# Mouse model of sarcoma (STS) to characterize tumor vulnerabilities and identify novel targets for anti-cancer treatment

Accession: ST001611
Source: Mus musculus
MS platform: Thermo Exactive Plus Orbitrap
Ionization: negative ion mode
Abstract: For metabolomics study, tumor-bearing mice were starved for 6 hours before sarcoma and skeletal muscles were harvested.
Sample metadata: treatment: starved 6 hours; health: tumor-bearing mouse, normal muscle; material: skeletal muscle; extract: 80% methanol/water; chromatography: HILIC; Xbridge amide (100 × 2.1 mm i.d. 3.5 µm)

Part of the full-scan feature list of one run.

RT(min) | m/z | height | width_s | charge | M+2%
6.75 | 935.653 | 3.5e4 | 9 | - | -
6.77 | 299.138 | 2.2e5 | 12 | 1 | -
6.77 | 170.080 | 1.4e5 | 21 | - | -
6.77 | 359.150 | 1.1e5 | 13 | 1 | -
6.77 | 414.247 | 1.1e5 | 9 | 1 | -
6.77 | 226.075 | 9.8e4 | 13 | - | -
6.77 | 113.061 | 7.1e4 | 14 | - | -
6.77 | 378.242 | 3.8e4 | 6 | - | -
6.77 | 268.122 | 3.7e4 | 11 | - | -
6.77 | 214.987 | 1.5e4 | 12 | - | -
6.77 | 205.160 | 1.4e4 | 26 | - | -
6.79 | 343.173 | 1.5e5 | 11 | 1 | -
6.79 | 357.089 | 1.2e5 | 16 | 1 | -
6.79 | 138.023 | 1.2e5 | 12 | - | -
6.79 | 201.124 | 1.1e5 | 9 | - | -
6.79 | 430.224 | 8.9e4 | 9 | - | -
6.79 | 240.000 | 6.0e4 | 231 | - | -
6.79 | 270.083 | 2.6e4 | 12 | - | -
6.79 | 323.157 | 2.5e4 | 12 | - | -
6.79 | 685.391 | 2.5e4 | 4 | - | -
6.79 | 197.022 | 2.4e4 | 6 | - | -
6.79 | 157.087 | 1.9e4 | 73 | - | -
6.79 | 261.055 | 1.3e4 | 16 | - | -
6.79 | 242.102 | 1.1e4 | 18 | - | -
6.81 | 288.077 | 3.4e5 | 17 | 1 | -
6.81 | 272.099 | 3.3e5 | 17 | 1 | 16
6.81 | 130.038 | 2.3e5 | 4 | - | -
6.81 | 282.156 | 9.3e4 | 8 | - | -
6.81 | 117.022 | 8.6e4 | 7 | - | -
6.81 | 188.046 | 8.3e4 | 15 | - | -
6.81 | 258.171 | 5.1e4 | 19 | - | -
6.81 | 143.072 | 2.9e4 | 15 | - | -
6.81 | 336.148 | 2.6e4 | 12 | - | -
6.81 | 190.043 | 2.6e4 | 13 | - | -
6.81 | 158.082 | 2.4e4 | 23 | - | -
6.83 | 130.052 | 6.2e4 | 12 | - | -
6.83 | 317.140 | 5.5e4 | 10 | - | -
6.83 | 114.056 | 3.8e4 | 40 | - | -
6.83 | 187.038 | 3.6e4 | 11 | - | -
6.83 | 129.056 | 3.5e4 | 22 | - | -
